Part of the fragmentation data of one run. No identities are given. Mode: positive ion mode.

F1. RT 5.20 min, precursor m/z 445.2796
mass/charge	Abundance %
445.2101	4
445.2793	100

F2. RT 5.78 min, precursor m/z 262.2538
mass/charge	Abundance %
148.1107	7
149.1209	10
178.1599	100
179.1628	12
262.2533	88

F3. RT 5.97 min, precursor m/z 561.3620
mass/charge	Abundance %
561.2787	5
561.3624	100

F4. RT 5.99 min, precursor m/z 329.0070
mass/charge	Abundance %
98.9835	100
105.0346	5
116.9932	16
149.0590	27

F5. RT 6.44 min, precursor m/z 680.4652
mass/charge	Abundance %
293.1779	2
680.4651	100

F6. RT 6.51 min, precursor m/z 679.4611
mass/charge	Abundance %
337.1057	1
679.4595	100

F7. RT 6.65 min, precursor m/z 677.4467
mass/charge	Abundance %
365.1404	4
381.2539	3
677.4471	100

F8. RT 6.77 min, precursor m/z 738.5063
mass/charge	Abundance %
117.0903	2
738.5070	100

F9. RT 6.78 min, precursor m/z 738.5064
mass/charge	Abundance %
737.3423	1
737.5034	100
738.5075	41

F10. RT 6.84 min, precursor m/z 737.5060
mass/charge	Abundance %
737.4142	4
737.5054	100

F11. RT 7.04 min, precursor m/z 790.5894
mass/charge	Abundance %
115.0747	11
117.0911	100
118.0954	9
175.1344	72
184.0737	39
185.0762	12
233.1791	31
291.2168	18
292.2189	6
773.5663	7
790.5866	49

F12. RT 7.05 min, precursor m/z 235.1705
mass/charge	Abundance %
121.1028	4
123.0449	11
135.0768	4
163.0756	9
179.1077	100
180.1080	13
235.1703	96

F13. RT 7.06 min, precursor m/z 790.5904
mass/charge	Abundance %
59.0522	4
115.0746	8
117.0910	100
118.0922	8
175.1332	83
176.1367	6
184.0734	35
185.0749	8
233.1740	36
234.1815	6
291.2191	7
292.2188	5
309.2270	4
349.2598	6
773.5606	8
774.5737	5
787.5996	5
790.5891	32

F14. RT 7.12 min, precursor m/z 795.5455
mass/charge	Abundance %
795.5457	100

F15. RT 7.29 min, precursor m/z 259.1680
mass/charge	Abundance %
121.1017	11
163.1153	17
177.1259	14
201.1648	11
203.1427	15
219.1757	100

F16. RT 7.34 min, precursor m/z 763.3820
mass/charge	Abundance %
184.0743	22
321.1469	10
365.1384	7
421.2348	100
422.2388	16

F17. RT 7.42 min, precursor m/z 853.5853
mass/charge	Abundance %
853.4654	4
853.5894	100

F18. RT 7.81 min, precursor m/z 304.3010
mass/charge	Abundance %
80.0497	11
121.0133	6
137.0103	10
153.0039	8
155.0207	9
171.0138	14
304.3009	100

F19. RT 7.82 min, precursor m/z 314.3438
mass/charge	Abundance %
97.1022	4
105.0331	7
149.0606	23
149.1294	5
296.3342	12
314.3433	100

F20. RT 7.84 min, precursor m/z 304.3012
mass/charge	Abundance %
80.0499	11
119.0008	1
121.0132	2
137.0096	4
153.0043	5
155.0188	7
171.0140	8
304.3007	100

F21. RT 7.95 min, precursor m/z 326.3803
mass/charge	Abundance %
77.0069	3
81.0703	1
95.0159	3
137.0091	2
153.0056	2
155.0209	2
171.0151	4
184.2057	2
186.2228	16
187.2240	2
326.3802	100

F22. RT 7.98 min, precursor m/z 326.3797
mass/charge	Abundance %
77.0058	4
95.0181	5
137.0099	2
153.0025	3
155.0208	2
171.0135	7
184.2080	2
186.2228	21
187.2225	2
326.3792	100

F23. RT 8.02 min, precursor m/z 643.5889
mass/charge	Abundance %
121.0158	12
137.0094	31
139.0269	4
153.0044	34
154.0029	7
155.0206	31
156.0193	7
171.0146	100
172.0144	15
173.0093	6
189.0226	4
194.0298	5
319.2256	5
391.2565	5
391.3085	79
392.3100	33
393.3120	11
407.3135	4
643.5870	40

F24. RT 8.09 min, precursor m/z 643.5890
mass/charge	Abundance %
121.0142	26
137.0084	47
139.0273	7
153.0041	44
154.0063	9
155.0207	41
157.0015	8
171.0146	100
172.0133	16
337.1094	5
373.3003	11
391.3070	87
392.3107	30
393.3049	16
407.3022	7
641.3259	8
643.5901	55

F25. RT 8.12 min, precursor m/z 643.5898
mass/charge	Abundance %
121.0131	18
137.0096	53
138.0050	6
138.9850	5
153.0035	39
154.0027	8
155.0181	36
157.0186	5
171.0137	100
172.0156	15
173.0099	7
373.2934	5
389.2998	5
391.3070	97
392.3087	34
393.3081	8
407.3007	7
643.5900	45

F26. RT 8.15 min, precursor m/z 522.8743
mass/charge	Abundance %
89.0569	29
117.0911	100
133.0869	75
175.1312	45
177.1140	34
327.2021	48

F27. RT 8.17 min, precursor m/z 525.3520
mass/charge	Abundance %
89.0591	2
117.0925	3
133.0873	5
134.0886	2
249.1058	3
313.1983	2
327.2025	2
505.3369	3
522.3455	3
522.5987	8
522.8405	3
523.3459	4
523.6014	5
525.3524	100

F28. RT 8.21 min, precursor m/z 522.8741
mass/charge	Abundance %
175.1327	72
387.2722	82
389.2490	91
447.2925	100
521.3018	87

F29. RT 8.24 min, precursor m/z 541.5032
mass/charge	Abundance %
95.0159	3
95.0850	2
99.0629	1
107.0535	2
117.0751	4
131.0903	2
149.1007	2
211.2043	2
289.2222	10
290.2307	2
295.2874	2
313.2929	4
314.2946	2
331.3049	4
332.3069	2
441.2185	2
442.2221	2
497.2800	29
498.2832	20
499.2857	3
523.4894	1
541.5026	100

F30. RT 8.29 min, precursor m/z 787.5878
mass/charge	Abundance %
184.0740	100
185.0783	5
311.2562	5
657.4482	6
675.4610	18
676.4624	9
713.5140	7
731.5204	27
732.5219	12
733.5272	4
769.5771	7
787.5843	30

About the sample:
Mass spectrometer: maXis
Study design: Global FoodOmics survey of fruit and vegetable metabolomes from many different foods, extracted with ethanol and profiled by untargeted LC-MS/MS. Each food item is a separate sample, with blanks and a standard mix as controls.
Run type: blank
Method: C18 RP-UHPLC positive maXis
Data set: GFOP - Food - Plate16 fruit/veg
Repository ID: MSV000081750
